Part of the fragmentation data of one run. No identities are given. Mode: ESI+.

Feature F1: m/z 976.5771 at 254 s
173.0621 1, 270.2293 1, 298.2239 1, 344.1686 1, 355.2086 1, 382.1689 1, 480.2247 1, 497.3348 1, 667.4449 1, 820.4147 1, 875.5168 1, 876.5281 1, 914.5766 1, 915.5757 2, 932.5310 1, 932.5819 1, 948.5143 1, 958.5564 1, 976.5779 100

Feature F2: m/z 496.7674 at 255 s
110.0289 12, 129.0648 10, 339.1903 48, 339.6888 13, 352.6895 16, 368.1630 18, 374.7097 37, 375.2112 12, 378.6761 14, 387.6840 18, 388.1865 17, 397.7094 14, 437.2406 9, 446.2422 100, 446.7430 68, 447.2425 16, 456.7625 12, 465.7671 88, 466.2687 47, 466.7598 19, 487.7603 10, 496.7672 82

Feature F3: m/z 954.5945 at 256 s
200.0750 15, 217.0931 32, 270.2237 12, 271.1205 34, 298.2229 54, 299.1555 18, 299.2247 8, 369.2610 9, 370.1980 24, 371.1985 8, 386.2898 14, 441.2393 18, 459.2495 9, 497.3298 41, 498.3329 9, 568.3705 100, 569.3726 33, 586.3201 10, 667.4392 57, 668.4440 23, 738.4811 54, 739.4816 23

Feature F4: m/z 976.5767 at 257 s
229.1291 3, 337.0910 2, 337.2199 2, 427.9771 2, 439.2899 2, 875.5341 2, 915.5862 2, 976.5772 100

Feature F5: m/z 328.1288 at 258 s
149.0252 10, 208.0735 6, 209.0844 5, 215.0841 7, 227.0871 7, 228.0926 4, 229.0817 7, 238.0890 44, 239.0933 5, 245.0977 16, 246.1026 5, 247.0987 6, 257.0979 13, 258.1064 5, 259.0977 24, 268.1025 54, 269.1111 7, 275.1095 15, 280.1036 14, 289.1086 18, 298.1157 100, 310.1127 7

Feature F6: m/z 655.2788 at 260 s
110.0314 2, 129.0666 3, 131.0436 2, 136.0380 3, 155.0467 2, 203.0948 2, 217.0982 3, 244.1047 2, 276.1059 2, 309.1225 2, 319.1453 2, 322.1635 2, 333.1583 2, 337.0909 12, 337.2214 2, 338.0940 5, 349.0438 2, 359.2021 2, 374.1700 2, 379.2882 2, 406.2101 2, 655.2776 100

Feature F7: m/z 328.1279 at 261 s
84.0338 11, 149.0259 14, 151.1182 7, 193.1309 8, 208.0751 8, 209.0918 50, 210.1002 8, 229.0839 12, 229.1316 7, 237.0927 20, 238.0901 20, 239.0948 11, 245.0616 9, 245.0921 20, 250.0843 9, 257.0962 21, 259.0972 30, 268.1010 46, 280.1033 12, 289.1099 11, 298.1143 100, 299.1260 8

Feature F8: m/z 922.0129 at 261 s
129.0633 3, 217.0821 3, 229.1344 4, 244.1117 3, 259.1017 7, 297.1603 4, 360.1868 3, 408.2011 3, 661.0814 3, 773.3714 3, 918.4292 17, 919.4328 7, 922.0171 100

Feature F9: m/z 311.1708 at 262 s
83.0014 6, 84.0330 5, 97.0588 5, 98.9296 10, 110.0277 4, 111.0029 6, 119.0455 6, 149.0260 6, 152.9759 5, 153.0210 41, 161.0642 4, 181.0180 5, 181.0933 8, 185.0427 14, 191.0787 19, 209.0918 100, 210.0943 15, 213.0477 5, 229.0911 5, 237.0892 19, 266.1076 11, 289.1172 5

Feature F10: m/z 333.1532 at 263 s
70.0148 3, 86.0490 5, 104.9914 26, 110.0308 4, 116.9444 4, 120.0405 6, 133.9853 5, 134.9578 6, 147.0070 3, 149.0255 100, 150.0285 9, 178.9987 4, 187.0044 3, 188.1127 6, 214.9984 4, 215.9583 3, 234.1229 7, 235.1125 4, 252.9396 4, 292.9667 8, 331.1939 7, 333.1518 13

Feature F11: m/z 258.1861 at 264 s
70.0125 6, 85.9872 7, 86.0494 100, 98.9312 51, 101.9047 12, 105.0268 6, 109.0573 7, 110.0290 7, 116.9465 43, 125.0288 5, 127.0740 7, 132.0068 6, 132.0644 33, 132.9235 12, 134.9602 47, 150.9333 7, 152.9740 23, 155.9407 6, 175.0913 5, 182.9232 6, 194.9891 7, 241.1272 7

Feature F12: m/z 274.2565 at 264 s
88.0295 9, 95.0401 4, 98.9302 5, 106.0450 8, 111.0389 4, 117.0277 4, 118.0281 6, 135.0840 5, 170.9715 4, 194.9742 9, 256.2433 19, 258.2526 4, 274.2563 100

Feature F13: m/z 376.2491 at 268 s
78.9719 1, 93.0260 1, 125.0322 3, 126.0153 2, 191.0927 1, 208.1181 5, 209.1031 21, 210.1060 3, 218.1043 9, 219.0909 2, 274.1718 1, 275.1586 10, 276.1602 3, 292.1855 32, 292.9683 1, 293.1716 14, 294.1752 1, 302.1707 30, 303.1729 7, 358.2362 3, 359.2393 1, 376.2492 100

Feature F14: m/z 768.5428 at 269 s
140.9258 2, 337.2225 6, 353.1821 2, 359.2020 1, 363.1589 2, 371.2000 2, 376.2487 100, 377.2521 26, 378.2580 3, 393.2762 7, 394.2609 10, 395.2679 4, 398.2328 94, 399.2354 5, 415.1613 2, 451.1654 2, 453.1844 2, 453.2206 2, 453.2679 2, 455.2190 1, 457.1803 4, 693.3973 1

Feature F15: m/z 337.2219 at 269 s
109.0609 6, 110.0286 26, 119.0446 7, 134.9635 5, 135.0783 5, 147.0773 4, 175.1199 5, 235.1107 6, 254.1449 4, 256.9406 5, 274.9579 7, 292.9697 11, 317.1698 4, 317.1985 5, 319.2032 11, 335.1779 39, 337.2218 100

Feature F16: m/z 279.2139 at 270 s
67.0011 16, 79.0062 39, 81.0223 42, 91.0085 28, 93.0243 100, 95.0395 46, 98.9321 38, 105.0270 23, 107.0434 85, 109.0574 27, 117.0292 16, 121.0253 19, 121.0621 50, 131.0477 22, 135.0435 22, 135.0816 23, 145.0667 19, 147.0836 17, 149.0624 28, 194.9742 21, 212.9859 17, 219.1885 32

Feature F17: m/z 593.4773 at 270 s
81.0210 13, 95.0407 29, 109.0596 18, 121.0619 13, 123.0413 11, 123.0780 12, 133.0643 13, 135.0441 18, 135.0805 19, 147.0837 15, 149.0612 14, 153.0576 23, 161.1009 13, 167.0765 13, 179.1135 11, 181.0932 16, 219.1879 35, 243.1885 35, 261.2009 39, 279.2134 100, 280.2184 21, 297.2258 64

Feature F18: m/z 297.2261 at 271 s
67.0027 18, 79.0054 39, 81.0213 56, 91.0086 31, 93.0243 97, 95.0405 77, 105.0274 23, 107.0429 100, 109.0597 43, 111.0025 23, 117.0288 15, 119.0448 25, 121.0254 25, 121.0622 60, 131.0476 35, 133.0639 27, 135.0445 34, 135.0804 43, 145.0661 19, 149.0621 36, 159.0842 14, 219.1861 20

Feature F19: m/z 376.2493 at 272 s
78.9713 4, 93.0254 5, 105.0259 5, 110.0304 6, 125.0315 7, 129.0651 4, 147.0819 4, 161.1005 4, 167.0748 4, 208.1159 5, 209.1051 15, 218.1056 11, 229.1333 4, 275.1554 14, 276.1594 5, 292.1851 24, 292.9644 4, 293.1696 16, 294.1728 6, 302.1673 27, 335.1729 6, 376.2485 100

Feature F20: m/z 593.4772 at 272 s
95.0409 21, 107.0431 15, 109.0599 22, 121.0629 14, 123.0782 16, 135.0444 23, 135.0799 10, 137.0603 15, 149.0625 13, 153.0571 19, 159.0850 11, 161.1008 15, 167.0753 14, 181.0931 11, 219.1857 27, 243.1907 26, 261.2000 31, 279.2142 100, 280.2176 24, 297.2278 60, 298.2287 16, 557.4526 10

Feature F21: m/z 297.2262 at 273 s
67.0024 23, 79.0058 28, 81.0216 59, 83.0374 16, 91.0086 21, 93.0244 100, 95.0404 85, 105.0273 28, 107.0430 84, 109.0594 37, 111.0025 17, 119.0462 17, 121.0251 20, 121.0620 48, 123.0778 23, 131.0483 29, 133.0632 18, 135.0439 36, 135.0796 36, 145.0670 20, 159.0834 14, 219.1876 18

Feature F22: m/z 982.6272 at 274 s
200.0763 18, 217.0939 27, 271.1210 23, 298.2578 12, 299.1557 8, 326.2552 42, 353.1703 8, 370.1978 27, 397.2972 11, 414.3241 8, 441.2393 21, 459.2528 9, 525.3618 38, 526.3657 13, 586.3197 8, 596.4023 100, 597.4042 35, 695.4733 63, 696.4767 26, 697.4783 7, 766.5134 58, 767.5167 30

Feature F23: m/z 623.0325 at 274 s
287.9301 4, 289.9261 4, 291.9211 5, 331.9397 8, 351.9469 5, 353.9409 4, 393.9643 13, 413.9680 10, 415.9639 10, 455.9827 14, 475.9880 15, 477.9838 32, 540.0026 81, 541.0030 8, 558.0143 27, 559.0184 4, 623.0329 100

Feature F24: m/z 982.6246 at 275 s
200.0765 23, 217.0937 23, 271.1216 29, 298.2584 13, 299.1568 9, 326.2543 48, 327.2565 11, 353.1702 9, 370.1976 29, 397.2948 13, 414.3238 12, 441.2381 19, 459.2490 8, 525.3618 43, 526.3632 13, 596.4016 100, 597.4031 36, 598.4050 7, 695.4714 54, 696.4763 23, 766.5108 55, 767.5145 23

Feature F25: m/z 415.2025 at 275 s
91.0103 4, 95.0389 7, 107.0422 19, 109.0607 6, 110.0311 4, 119.0459 100, 120.0500 18, 133.0271 8, 135.0413 11, 147.0776 4, 151.1160 7, 153.0911 4, 193.1618 5, 252.2132 9, 270.2303 7, 274.9579 4, 292.9633 4, 331.0879 4, 335.1769 11, 353.1874 15, 371.1977 4, 415.2015 5

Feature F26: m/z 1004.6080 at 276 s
162.0196 2, 583.2657 1, 661.3377 1, 903.5569 1, 942.6192 2, 943.6191 2, 962.5356 1, 1001.5221 3, 1002.5728 2, 1004.6100 100

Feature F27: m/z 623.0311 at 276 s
289.9246 4, 331.9402 8, 351.9508 4, 353.9424 5, 373.9559 4, 393.9605 14, 413.9676 13, 415.9642 9, 455.9801 11, 457.9783 4, 475.9875 18, 477.9832 29, 540.0020 78, 541.0049 10, 558.0142 31, 623.0318 100

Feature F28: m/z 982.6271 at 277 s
200.0761 13, 217.0943 34, 271.1217 26, 298.2590 14, 299.1573 19, 326.2553 42, 342.1969 10, 370.1969 26, 397.2957 14, 414.3301 10, 441.2388 20, 442.2386 8, 525.3613 56, 526.3654 9, 596.4016 100, 597.4051 42, 598.4049 14, 695.4716 80, 696.4757 27, 766.5138 64, 767.5103 30, 768.5205 8

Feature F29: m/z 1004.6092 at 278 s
437.1839 5, 903.5746 3, 1002.5953 5, 1004.6099 100

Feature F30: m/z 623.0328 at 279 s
331.9384 7, 351.9462 5, 353.9409 4, 393.9600 14, 413.9673 11, 415.9636 9, 455.9813 16, 457.9787 5, 475.9883 16, 476.9913 4, 477.9834 30, 540.0024 75, 541.0085 8, 558.0146 23, 623.0317 100

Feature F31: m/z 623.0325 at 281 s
289.9256 6, 331.9423 7, 351.9464 6, 353.9407 5, 393.9605 12, 413.9704 10, 415.9652 11, 455.9807 16, 457.9803 4, 475.9883 19, 477.9838 34, 540.0027 80, 541.0052 9, 558.0158 28, 623.0325 100

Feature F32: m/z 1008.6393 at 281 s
200.0761 24, 217.0943 22, 271.1221 26, 299.1554 14, 324.2756 14, 352.2716 47, 353.2761 11, 370.1981 29, 423.3135 12, 440.3380 13, 441.2367 26, 551.3792 43, 552.3821 17, 586.3189 10, 622.4166 100, 623.4207 29, 624.4264 9, 721.4897 70, 722.4888 25, 792.5261 66, 793.5341 27, 794.5355 13

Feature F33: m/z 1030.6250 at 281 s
87.0539 2, 929.5649 2, 1030.6276 100

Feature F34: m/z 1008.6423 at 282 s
200.0767 24, 217.0923 29, 271.1215 34, 299.1555 12, 324.2749 22, 352.2714 48, 370.1986 33, 423.3160 11, 440.3383 15, 441.2399 34, 551.3760 51, 552.3792 10, 586.3217 13, 622.4174 100, 623.4181 39, 624.4213 12, 721.4868 52, 722.4931 24, 792.5289 52, 793.5277 18, 794.5167 9, 1005.6113 12

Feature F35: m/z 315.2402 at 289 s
69.0197 5, 79.0047 9, 97.0586 7, 98.9316 16, 104.9904 39, 107.0426 7, 110.0335 7, 116.9467 13, 119.0462 19, 121.0638 12, 125.0184 6, 129.0645 5, 134.9607 6, 147.0832 12, 149.0251 100, 150.0309 8, 156.0459 7, 194.9748 6, 225.0204 27, 256.2380 12, 257.0881 6

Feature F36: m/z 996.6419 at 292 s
200.0752 28, 217.0916 18, 271.1212 37, 274.1215 13, 326.2933 13, 342.2024 13, 354.2904 38, 370.1988 10, 425.3267 19, 427.2232 17, 442.3603 13, 444.2365 15, 553.3964 39, 572.2994 23, 610.4131 13, 624.4329 100, 625.4373 27, 643.3398 27, 644.3445 16, 723.5030 41, 724.5015 13, 780.5260 27

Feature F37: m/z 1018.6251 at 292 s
1018.6219 100, 1018.7286 4

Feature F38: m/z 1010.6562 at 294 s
200.0761 19, 217.0927 24, 271.1219 14, 288.1400 10, 299.1538 11, 326.2906 10, 354.2881 44, 370.1974 39, 425.3308 9, 441.2358 23, 459.2487 11, 553.3943 53, 554.3987 16, 586.3195 10, 624.4321 100, 625.4362 36, 626.4353 16, 723.5063 80, 724.5111 28, 794.5427 75, 795.5457 34, 796.5461 11

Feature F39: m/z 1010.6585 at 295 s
200.0757 25, 217.0927 25, 271.1219 36, 299.1538 11, 326.2932 16, 353.1718 10, 354.2891 54, 355.2929 13, 370.2007 37, 425.3246 11, 441.2359 29, 442.3587 13, 459.2501 10, 553.3933 50, 554.4006 14, 624.4353 100, 625.4361 30, 626.4460 10, 723.5059 66, 724.5131 20, 794.5405 54, 795.5493 30

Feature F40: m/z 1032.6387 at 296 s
217.0568 3, 337.0952 3, 660.1821 3, 778.3563 3, 970.6414 3, 1032.6404 100

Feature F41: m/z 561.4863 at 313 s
83.0376 5, 95.0412 11, 97.0557 6, 109.0598 14, 123.0780 13, 137.0964 9, 279.2125 8, 293.2276 7, 307.2491 6, 321.2653 12, 343.2094 6, 363.3127 9, 377.3321 10, 391.3483 13, 392.3559 5, 405.3681 6, 459.3726 8, 473.3978 6, 477.3921 6, 491.4048 7, 543.4753 14, 561.4855 100

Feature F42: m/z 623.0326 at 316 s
287.9297 4, 289.9254 4, 291.9212 4, 331.9409 8, 351.9464 6, 373.9512 4, 393.9579 17, 413.9661 12, 415.9638 11, 455.9804 14, 457.9796 5, 475.9869 16, 477.9821 31, 478.9848 4, 540.0028 84, 541.0082 9, 558.0125 31, 623.0321 100

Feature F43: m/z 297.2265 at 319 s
79.0052 24, 81.0219 33, 83.0012 20, 93.0250 29, 95.0412 45, 97.0200 12, 97.0564 11, 107.0433 36, 109.0596 26, 121.0616 47, 123.0768 8, 125.0576 100, 133.0657 8, 135.0799 28, 149.0986 10, 153.0935 18, 163.1172 10, 173.1031 9, 177.1370 8, 181.1299 26, 251.2167 28, 279.2143 17

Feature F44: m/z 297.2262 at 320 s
69.0182 13, 79.0055 21, 81.0218 29, 83.0015 23, 91.0092 10, 93.0242 31, 95.0408 50, 97.0202 26, 97.0570 14, 107.0440 25, 109.0602 20, 111.0385 8, 121.0622 37, 125.0577 100, 135.0806 21, 147.0834 8, 149.0988 13, 153.0945 10, 163.1166 10, 173.1046 9, 181.1288 20, 251.2149 24

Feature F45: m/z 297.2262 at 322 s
67.0025 19, 79.0061 30, 81.0216 41, 83.0003 14, 93.0247 34, 95.0402 47, 97.0211 23, 107.0428 33, 109.0590 26, 111.0405 14, 117.0304 11, 121.0616 33, 125.0569 100, 131.0466 17, 135.0798 24, 149.0980 15, 153.0934 25, 163.1182 16, 181.1297 17, 251.2171 17, 261.1992 12, 279.2120 23

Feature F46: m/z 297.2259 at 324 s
81.0220 35, 83.0004 33, 93.0252 30, 95.0407 53, 97.0207 17, 105.0266 11, 107.0427 28, 109.0598 28, 119.0443 10, 121.0617 36, 125.0577 100, 131.0485 12, 133.0648 10, 135.0797 26, 145.0651 12, 147.0806 11, 151.1149 11, 153.0949 21, 163.1161 19, 181.1289 39, 251.2163 28, 279.2167 22

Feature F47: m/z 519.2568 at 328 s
104.9496 4, 128.9153 3, 141.0352 1, 186.9630 2, 363.1555 2, 444.3776 1, 517.3649 14, 519.2579 100

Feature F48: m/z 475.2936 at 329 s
147.0816 4, 228.9593 8, 251.0263 64, 252.0273 14, 307.0946 100, 308.0950 14, 363.1616 73, 364.1633 23, 472.2836 4, 473.3435 19

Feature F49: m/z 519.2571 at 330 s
104.9492 2, 107.9261 1, 128.9160 3, 176.0376 1, 195.0784 1, 204.9154 1, 337.0989 1, 355.2062 1, 517.3672 16, 519.2566 100

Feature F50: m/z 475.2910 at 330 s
104.9492 10, 123.0035 3, 147.0844 4, 176.0358 4, 228.9639 6, 251.0246 64, 252.0329 11, 307.0942 100, 308.0974 25, 309.0992 3, 355.2008 4, 363.1602 83, 364.1631 8, 419.2241 7, 473.3383 61

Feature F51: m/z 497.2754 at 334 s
104.9489 10, 186.9683 7, 197.1029 3, 226.0917 3, 343.2256 4, 441.2067 20, 442.2090 4, 451.2501 3, 497.2762 100

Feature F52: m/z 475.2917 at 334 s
64.9245 2, 104.9498 3, 228.9575 2, 251.0248 88, 252.0314 12, 253.0312 3, 292.0503 3, 307.0949 85, 308.0984 18, 309.0947 2, 325.1031 3, 329.2298 2, 363.1607 100, 364.1643 27, 365.1648 5, 419.2282 7, 420.2296 4, 473.3401 18

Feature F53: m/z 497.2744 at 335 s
176.0345 1, 186.9739 1, 268.9801 3, 309.1051 2, 343.2080 2, 364.1675 1, 365.1651 1, 385.1448 2, 441.2086 25, 442.2128 10, 443.2159 1, 495.2681 1, 497.2756 100

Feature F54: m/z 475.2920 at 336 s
147.0818 4, 174.9864 2, 186.9644 2, 228.9593 2, 251.0260 90, 252.0304 9, 253.0326 2, 269.0343 2, 307.0934 100, 308.0955 16, 309.1029 2, 325.1008 2, 363.1610 85, 364.1643 18, 365.1624 3, 419.2291 5, 420.2338 3, 473.3382 6

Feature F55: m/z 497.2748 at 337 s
80.8989 1, 104.9490 5, 186.9678 4, 251.0214 2, 268.9792 2, 309.1088 2, 353.0872 1, 364.1664 1, 365.1649 1, 385.1421 3, 441.2102 27, 442.2105 5, 497.2750 100

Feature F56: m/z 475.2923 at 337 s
104.9506 1, 144.0099 1, 147.0813 2, 148.0832 2, 174.9841 2, 193.0568 1, 228.9643 3, 251.0259 94, 252.0297 13, 253.0282 2, 269.0431 4, 307.0942 100, 308.0971 14, 309.1000 3, 325.1071 2, 354.2172 1, 363.1596 80, 364.1621 18, 365.1674 1, 381.1697 2, 419.2279 8, 473.3421 3

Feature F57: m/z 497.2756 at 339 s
162.0167 4, 166.9722 4, 172.9486 3, 186.9691 7, 441.2094 32, 442.2137 6, 495.3180 3, 497.2753 100

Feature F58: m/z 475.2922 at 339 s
104.9492 5, 147.0806 3, 186.9681 3, 228.9585 5, 251.0275 69, 252.0289 9, 307.0934 100, 308.0979 18, 322.9548 2, 325.1070 3, 363.1602 83, 364.1612 20, 365.1603 5, 419.2287 12, 420.2255 4, 459.3123 3, 473.3480 6

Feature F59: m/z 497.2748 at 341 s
104.9510 6, 107.9249 4, 186.9692 5, 195.0764 4, 250.9610 4, 268.9815 6, 353.0909 4, 441.2091 30, 442.2056 5, 497.2729 100

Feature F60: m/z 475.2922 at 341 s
104.9492 5, 184.8570 3, 228.9567 4, 246.9271 3, 251.0264 79, 252.0315 18, 254.9646 4, 307.0945 100, 308.0985 18, 363.1600 76, 364.1637 20, 365.1682 4, 419.2257 8, 473.3123 3, 473.3456 5

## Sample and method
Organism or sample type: Pseudomonas fluorescens
Mass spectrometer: impact HD
Sample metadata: setting: growth temperature 30 C; extract: methanol; strain: DSM 106121; medium: DSMZ medium 1
Data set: Untargeted LC-MS/MS bacterial exometabolome
MassIVE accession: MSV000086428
